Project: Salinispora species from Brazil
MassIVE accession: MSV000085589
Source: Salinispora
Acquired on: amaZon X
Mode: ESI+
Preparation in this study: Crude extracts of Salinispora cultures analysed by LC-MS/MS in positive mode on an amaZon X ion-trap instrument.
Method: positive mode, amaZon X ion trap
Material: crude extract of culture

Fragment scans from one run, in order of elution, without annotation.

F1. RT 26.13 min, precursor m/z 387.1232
productMz: [368.243,256.156,336.231,354.256,284.238,255.182,294.245,254.154,369.166,308.165,322.117,210.023,277.169,355.157]
i: [100,47,40,25,16,15,12,11,9,8,7,7,6,6]

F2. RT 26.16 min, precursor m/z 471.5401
productMz: [435.341,453.311,436.368,337.248,454.336]
i: [100,35,17,7,5]

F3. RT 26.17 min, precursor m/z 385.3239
productMz: [367.265,255.169,335.215,353.215,283.205,317.175,253.147,293.172,279.176,227.020,281.144,239.144,309.192,349.138]
i: [100,77,47,45,37,25,19,14,11,8,8,7,7,7]

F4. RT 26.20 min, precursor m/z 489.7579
productMz: [435.356,453.328,471.356,436.343,454.366,472.331,447.261,337.243]
i: [100,55,40,29,11,9,7,4]

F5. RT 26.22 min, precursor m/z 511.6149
productMz: [493.373,413.278,265.125,453.122,297.145,412.132,494.449,330.096,401.331,481.180,234.992,397.222,416.992,466.780]
i: [100,48,22,20,20,18,17,17,15,14,13,13,12,12]

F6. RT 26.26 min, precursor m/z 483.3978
productMz: [233.121,465.250,466.206,291.058,447.290,445.225,349.175,283.112,425.161,451.129,235.169,430.260,406.211,288.057]
i: [100,69,36,24,21,21,20,20,19,19,17,16,15,14]

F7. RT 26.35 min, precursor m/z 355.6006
productMz: [337.219,319.289,213.112,241.125,295.167,277.174,255.216,227.094,201.124,223.145,263.164,320.266,261.107,309.207]
i: [100,50,26,26,21,18,18,17,15,14,12,11,11,11]

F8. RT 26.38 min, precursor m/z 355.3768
productMz: [337.222,319.207,241.151,255.140,227.142,213.128,281.104,223.084,285.231,245.182,251.118,215.131,295.244,273.080]
i: [100,75,56,38,23,20,16,16,16,16,13,13,13,11]

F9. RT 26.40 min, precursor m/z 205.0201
productMz: [205.005]
i: [100]

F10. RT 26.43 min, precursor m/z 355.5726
productMz: [337.266,319.245,227.108,213.083,241.162,239.117,201.081,295.158,223.128,237.092,247.144,299.128,320.160,224.983]
i: [100,39,38,26,19,17,15,15,12,12,11,11,11,11]

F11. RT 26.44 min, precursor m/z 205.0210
productMz: [205.025]
i: [100]

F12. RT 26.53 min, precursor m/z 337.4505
productMz: [319.145,219.145,212.179,295.054,301.081,249.180,256.023,284.117,259.992,305.054,259.053,329.148,322.241,236.086]
i: [100,41,35,24,19,17,15,15,14,11,11,11,10,8]

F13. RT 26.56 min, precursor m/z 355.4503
productMz: [319.214,337.262,227.123,209.102,213.105,241.165,295.205,245.082,320.212,273.139,253.101,255.186,299.209,228.199]
i: [100,49,35,33,32,19,17,16,13,13,12,11,10,9]

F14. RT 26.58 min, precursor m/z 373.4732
productMz: [355.256,356.257,337.260,319.233]
i: [100,15,14,11]

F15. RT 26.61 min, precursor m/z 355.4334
productMz: [227.110,337.190,319.239,209.084,213.015,259.115,215.125,235.060,221.127,241.142,255.150,229.186,295.205,278.214]
i: [100,100,94,67,42,24,23,22,22,21,19,19,17,16]

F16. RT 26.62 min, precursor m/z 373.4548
productMz: [355.218,356.231,337.232,319.270]
i: [100,26,16,11]

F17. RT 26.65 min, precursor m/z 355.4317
productMz: [319.237,227.109,337.186,209.120,241.153,213.142,309.199,223.092,338.249,245.119,221.144,299.151,225.180,295.174]
i: [100,60,58,56,47,45,40,29,24,20,19,18,17,17]

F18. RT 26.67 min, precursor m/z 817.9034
productMz: [355.235,373.255,356.210,337.189,374.247,799.528,781.559,319.307]
i: [100,86,13,10,9,8,7,5]

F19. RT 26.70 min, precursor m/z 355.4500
productMz: [319.242,337.251,227.128,213.133,241.132,201.108,245.142,215.085,295.161,263.172,247.048,320.288,214.108,273.155]
i: [100,88,73,48,37,37,37,34,25,22,20,20,19,16]

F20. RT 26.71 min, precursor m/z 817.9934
productMz: [373.254,355.237,799.530,356.272,337.302,374.239,319.219]
i: [100,73,11,9,8,7,6]

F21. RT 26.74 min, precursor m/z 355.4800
productMz: [319.233,337.189,209.037,241.171,213.157,227.044,215.120,299.180,261.269,255.080,223.101,320.138,249.095,273.096]
i: [100,63,48,44,32,30,19,19,14,14,13,12,11,11]

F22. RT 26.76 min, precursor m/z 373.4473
productMz: [355.239,356.247,319.247,337.256]
i: [100,17,15,9]

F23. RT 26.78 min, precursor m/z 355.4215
productMz: [337.212,319.242,213.088,227.072,271.200,209.992,215.197,267.168,309.167,241.150,211.086,255.128,263.152,209.129]
i: [100,96,61,59,42,36,32,29,28,27,25,24,18,18]

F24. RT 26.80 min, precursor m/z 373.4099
productMz: [355.245,356.271,337.259,319.270,320.270]
i: [100,20,11,9,7]

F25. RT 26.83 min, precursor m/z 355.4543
productMz: [337.223,319.219,255.210,228.178,294.023,227.034,241.105,245.156,209.012,249.023,237.117,273.180,229.055,213.120]
i: [100,56,41,39,39,37,34,32,30,21,20,20,18,17]

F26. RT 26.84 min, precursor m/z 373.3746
productMz: [355.219,337.231,356.255,319.272]
i: [100,11,10,8]

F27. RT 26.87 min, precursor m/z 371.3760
productMz: [353.236,335.243,354.231,293.253,336.209,227.132,283.151,297.095,325.265,272.211,245.055,235.068,265.230,253.065]
i: [100,41,24,10,10,9,9,8,7,7,7,6,6,6]

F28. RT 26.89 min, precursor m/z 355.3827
productMz: [337.268,319.194,241.166,215.117,281.193,251.129,309.275,242.086,261.273,220.960,214.024,227.009,231.117,313.023]
i: [100,49,26,21,17,13,12,12,12,11,11,11,9,8]

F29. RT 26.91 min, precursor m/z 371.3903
productMz: [353.229,335.204,354.213,336.221,317.186,325.202,313.163,246.930,211.104,208.987,294.126,297.210,326.023,242.086]
i: [100,75,27,19,13,11,8,6,6,6,5,5,5,5]

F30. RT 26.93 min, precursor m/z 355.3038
productMz: [337.232,319.263,241.159,336.243,295.201,227.124,301.141,223.029,249.162,201.073,320.176,213.187,209.079,245.155]
i: [100,61,49,44,43,40,31,31,21,19,18,18,17,14]

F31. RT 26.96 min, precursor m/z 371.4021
productMz: [353.222,335.226,313.118,354.238,283.167,235.129,317.210,238.992,249.060,262.180,213.074,241.137,259.109,285.194]
i: [100,40,20,18,17,10,10,8,7,6,6,6,6,5]

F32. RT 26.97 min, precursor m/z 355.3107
productMz: [337.303,241.144,319.167,213.049,225.118,227.080,209.064,245.041,296.170,295.235,253.243,223.120,313.141,301.288]
i: [100,70,68,59,42,41,35,25,22,20,20,18,17,15]

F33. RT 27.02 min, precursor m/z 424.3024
productMz: [371.216,353.233,407.296,405.779,370.853,340.112,362.273,406.326,350.367,243.023,381.240,332.117,266.148,405.264]
i: [100,71,17,11,11,8,7,6,6,6,5,4,4,4]

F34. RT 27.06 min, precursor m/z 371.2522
productMz: [353.186,335.203,326.045,283.148,253.113,354.233,310.192,317.039,334.148,235.142,293.226,225.098,283.961,301.149]
i: [100,58,48,26,26,23,21,19,16,16,16,15,15,14]

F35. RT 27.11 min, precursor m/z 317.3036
productMz: [299.094,288.086,232.194,257.210,279.148,229.024,298.367,205.053,204.148]
i: [100,48,44,41,37,37,32,16,16]

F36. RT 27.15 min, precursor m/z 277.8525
productMz: [246.961,267.023,257.586,229.085]
i: [100,71,64,11]

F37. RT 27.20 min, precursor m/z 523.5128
productMz: [487.355,469.328,488.351,470.328,505.380]
i: [100,65,13,9,9]

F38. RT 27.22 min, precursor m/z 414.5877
productMz: [339.248,321.214,340.205,396.276,226.142,322.205,397.105,203.106,211.114,243.110,215.042,241.130,238.126,304.182]
i: [100,44,15,11,11,11,10,10,9,8,7,7,6,6]

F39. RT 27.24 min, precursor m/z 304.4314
productMz: [212.151,249.055,245.961]
i: [100,13,7]

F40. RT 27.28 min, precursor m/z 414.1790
productMz: [339.239,321.241,396.221,257.188,203.125,215.176,229.114,266.146,340.216,278.104,243.213,270.996,201.091,238.070]
i: [100,71,16,15,12,12,12,11,10,9,9,9,9,8]

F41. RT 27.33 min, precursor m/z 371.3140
productMz: [313.135,314.074,353.205,335.204,274.211,283.190]
i: [100,13,8,5,5,5]

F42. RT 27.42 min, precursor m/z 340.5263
productMz: [331.168,281.179,322.052,327.679,255.211,283.148,234.055,323.178,322.226,279.117,201.054,210.176,238.210,304.241]
i: [100,39,32,32,29,26,20,12,10,10,9,9,8,7]

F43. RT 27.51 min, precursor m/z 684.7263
productMz: [666.384,567.151,411.925,667.271,265.019,648.345,647.298,555.351,609.169,499.246,371.219,649.251,419.243,604.180]
i: [100,74,57,57,52,52,45,40,35,35,34,33,30,29]

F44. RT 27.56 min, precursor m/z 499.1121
productMz: [331.106,270.993,481.208,285.030,345.149,256.972,251.183,317.140,463.210,482.214,480.191,272.061,453.164,332.111]
i: [100,100,81,80,31,31,25,18,17,15,14,11,10,9]

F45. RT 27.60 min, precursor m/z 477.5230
productMz: [459.212,331.160,249.011,460.181,317.089,263.003,349.104,211.259,441.190,235.005,215.096]
i: [100,23,21,18,17,15,11,5,5,5,4]

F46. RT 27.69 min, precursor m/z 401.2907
productMz: [263.019,249.035,383.229,356.304]
i: [100,40,6,5]

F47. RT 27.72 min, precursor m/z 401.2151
productMz: [263.011,248.994,382.353,331.139,324.273]
i: [100,21,11,5,4]

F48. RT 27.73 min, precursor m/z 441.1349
productMz: [285.026,270.986,259.027,273.051,423.141,285.996,277.029,205.099,291.087,240.967,425.023,398.173,266.975,424.255]
i: [100,88,25,19,11,10,10,5,5,5,5,5,5,4]

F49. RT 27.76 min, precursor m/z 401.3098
productMz: [263.016,248.993,264.091,382.277,241.180]
i: [100,40,5,5,4]

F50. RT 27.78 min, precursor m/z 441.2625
productMz: [270.962,285.016,259.023,273.089,423.125,286.094,291.074,420.117,267.018,239.242,409.133,271.925,277.046,413.176]
i: [100,99,25,24,24,7,7,5,5,5,5,5,4,4]

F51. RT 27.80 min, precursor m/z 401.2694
productMz: [263.013,249.040,382.319,281.211,364.264,263.164,330.242,296.181,249.912,384.155,299.179,382.090,383.930,334.086]
i: [100,54,13,13,10,8,6,6,5,5,5,5,5,5]

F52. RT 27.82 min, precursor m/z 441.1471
productMz: [270.996,285.019,259.028,423.177,273.051,277.006,423.358,424.118,424.335,286.006,422.323,252.987,291.007,272.008]
i: [100,93,36,34,22,12,9,9,8,8,7,6,6,5]

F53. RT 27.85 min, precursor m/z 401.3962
productMz: [263.017,248.975,383.282,382.263,365.140,219.024,293.118,395.336,315.117,345.100,318.098,234.995,249.174,384.182]
i: [100,49,17,17,10,9,9,8,7,7,6,6,5,5]

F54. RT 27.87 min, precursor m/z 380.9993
productMz: [363.184,362.165,267.180,319.234,363.367,307.197,337.201,349.110,324.176,321.215,239.209,345.117,251.099,335.233]
i: [100,69,51,49,45,42,38,36,36,33,32,28,28,28]

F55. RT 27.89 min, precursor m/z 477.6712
productMz: [459.229,460.211,263.034,234.994,248.992,225.189,363.104]
i: [100,24,23,16,11,6,4]

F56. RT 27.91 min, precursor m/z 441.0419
productMz: [256.959,423.176,285.058,287.040,270.967,423.366,405.273,257.959,238.967,273.092,258.951,424.239]
i: [100,24,16,15,12,11,11,10,8,7,6,4]

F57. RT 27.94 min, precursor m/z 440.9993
productMz: [256.958,423.264,287.037,257.932,405.323,271.025,285.083,289.211,212.979,259.047]
i: [100,29,18,10,9,7,5,4,4,4]

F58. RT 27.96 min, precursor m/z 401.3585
productMz: [234.987,382.278,383.206,276.974,262.924,341.298,365.317,345.179,384.239,310.275,348.086,232.086,235.929,361.225]
i: [100,16,12,11,9,9,8,8,7,6,6,5,5,5]

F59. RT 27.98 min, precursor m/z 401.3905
productMz: [234.937,383.190,384.090,334.086,254.211,369.186,276.960,201.076,247.180,343.242,357.150,365.369,365.170,233.055]
i: [100,24,9,8,8,7,7,7,7,5,5,5,5,5]

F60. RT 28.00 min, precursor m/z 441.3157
productMz: [256.967,423.245,287.024,405.290,239.018,424.244]
i: [100,31,17,8,6,4]

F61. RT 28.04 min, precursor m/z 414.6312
productMz: [339.245,321.261,243.126,203.140,340.267,229.154,215.091,211.126,396.272,225.072,322.262,332.214,252.086,368.257]
i: [100,50,17,15,14,13,11,10,9,7,6,6,6,5]

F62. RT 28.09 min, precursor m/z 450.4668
productMz: [414.258,432.307,415.280,357.327,339.240,433.307]
i: [100,27,17,6,4,4]

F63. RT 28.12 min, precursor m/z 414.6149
productMz: [339.219,321.232,211.105,215.171,340.244,322.188,396.269,203.154,241.207,292.117,229.100,239.013,217.080,225.090]
i: [100,46,12,12,11,11,10,8,6,6,6,6,5,5]

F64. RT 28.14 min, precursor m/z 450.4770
productMz: [414.277,432.284,415.269,339.255]
i: [100,27,11,6]

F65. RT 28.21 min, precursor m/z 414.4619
productMz: [339.232,321.208,203.109,211.201,396.138,225.161,229.127,294.147,215.191,248.961,318.096,217.022,334.180,396.397]
i: [100,53,39,21,19,17,17,15,14,14,13,13,13,12]

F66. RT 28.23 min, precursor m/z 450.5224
productMz: [414.262,432.277,415.298,414.436,357.226]
i: [100,29,11,7,4]

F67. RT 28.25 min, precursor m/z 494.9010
productMz: [477.285,476.268,319.086,348.900,293.055,303.054,394.242,393.179,313.054,437.250,420.242,478.261,377.055,406.961]
i: [100,85,75,60,49,42,37,35,35,33,33,33,33,31]

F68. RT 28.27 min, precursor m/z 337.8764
productMz: [303.289,233.273,319.200,219.148,277.023,321.399,312.179,200.992,320.336,291.185,288.116,200.052,308.992,207.928]
i: [100,81,55,47,33,23,21,20,17,14,12,10,8,8]

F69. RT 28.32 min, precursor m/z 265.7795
productMz: [205.154,220.992,236.975,247.129,208.115]
i: [100,29,24,12,6]

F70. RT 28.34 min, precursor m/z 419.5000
productMz: [401.233,383.270,305.201,323.226,341.190,351.202,402.249,297.154,333.186,293.148,342.217,324.283,225.109,344.230]
i: [100,46,27,24,21,14,11,9,7,7,6,6,5,5]

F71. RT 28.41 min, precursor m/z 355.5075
productMz: [295.199,211.002,337.249,324.117,338.165,319.165,293.055,326.023,339.055,319.378,233.023,326.930,239.023,296.202]
i: [100,56,55,49,38,37,32,30,25,24,22,22,22,22]

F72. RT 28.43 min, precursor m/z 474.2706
productMz: [456.332,438.300,329.138,457.320,313.159,385.179,420.288,439.305]
i: [100,21,10,10,6,5,5,4]

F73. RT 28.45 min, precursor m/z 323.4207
productMz: [261.215,279.164,305.120,307.367,239.211,262.054,306.225,287.147,206.054,277.239,246.021]
i: [100,83,64,20,17,15,15,11,7,6,5]

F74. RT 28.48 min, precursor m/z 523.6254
productMz: [487.353,505.334,469.342,488.367,470.378,506.340,487.556]
i: [100,48,45,30,10,10,5]

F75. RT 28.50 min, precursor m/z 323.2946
productMz: [305.138,261.250,249.102,279.117,308.312,273.180,277.050,295.092,287.123]
i: [100,71,45,39,38,28,22,18,5]

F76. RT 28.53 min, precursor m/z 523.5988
productMz: [487.386,469.372,505.356,488.325,506.335,470.362]
i: [100,45,38,31,12,9]

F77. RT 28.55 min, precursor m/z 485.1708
productMz: [467.317,256.974,449.359,270.964,475.812,331.036,476.291,285.015,369.221,450.293,317.147,251.141,468.246,466.288]
i: [100,77,71,56,52,49,28,28,28,25,23,18,15,13]

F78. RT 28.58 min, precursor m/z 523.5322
productMz: [469.359,487.351,505.339,470.336,488.338,337.249,469.533,506.318]
i: [100,72,39,24,14,6,6,4]

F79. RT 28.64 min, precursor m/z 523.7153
productMz: [469.354,487.345,470.343,505.357,488.341,506.379,337.234]
i: [100,52,28,22,11,7,7]

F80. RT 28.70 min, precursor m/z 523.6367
productMz: [469.348,487.342,505.359,470.357,488.345,506.353]
i: [100,47,35,29,13,5]

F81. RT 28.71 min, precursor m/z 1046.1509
productMz: [469.334,523.371,505.391,487.370,337.184,319.276,524.320]
i: [100,55,33,21,7,6,6]

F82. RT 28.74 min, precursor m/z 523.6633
productMz: [469.334,487.352,470.355,505.348,488.365,506.367]
i: [100,40,28,19,9,6]

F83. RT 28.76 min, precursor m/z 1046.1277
productMz: [469.332,523.347,487.335,505.325,319.227,337.203,524.344]
i: [100,79,53,26,11,9,5]

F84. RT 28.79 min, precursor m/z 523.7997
productMz: [469.358,487.354,470.335,505.311,488.315,506.396]
i: [100,58,38,36,15,9]

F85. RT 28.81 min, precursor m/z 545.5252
productMz: [498.323,499.325,528.381,527.379,511.342,357.205,383.212,457.207,447.211,343.180]
i: [100,29,19,12,10,6,6,5,4,4]

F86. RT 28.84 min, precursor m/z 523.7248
productMz: [469.356,487.345,470.323,505.361,488.375,506.358,337.272]
i: [100,56,37,20,11,9,5]

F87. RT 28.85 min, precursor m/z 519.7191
productMz: [483.428,501.415,484.402,502.386]
i: [100,66,33,18]

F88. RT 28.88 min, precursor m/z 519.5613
productMz: [483.409,501.413,484.377,502.416]
i: [100,61,31,19]

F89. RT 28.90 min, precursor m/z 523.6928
productMz: [469.355,487.335,505.361,470.342,488.375]
i: [100,55,33,25,12]

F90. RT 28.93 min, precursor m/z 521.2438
productMz: [467.315,485.334,503.340,484.427,335.204,502.401,385.272]
i: [100,62,36,23,18,15,10]

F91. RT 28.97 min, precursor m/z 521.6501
productMz: [467.339,485.360,503.316,468.351,335.228,486.328,385.285,504.294,386.320]
i: [100,66,41,25,18,14,11,7,4]
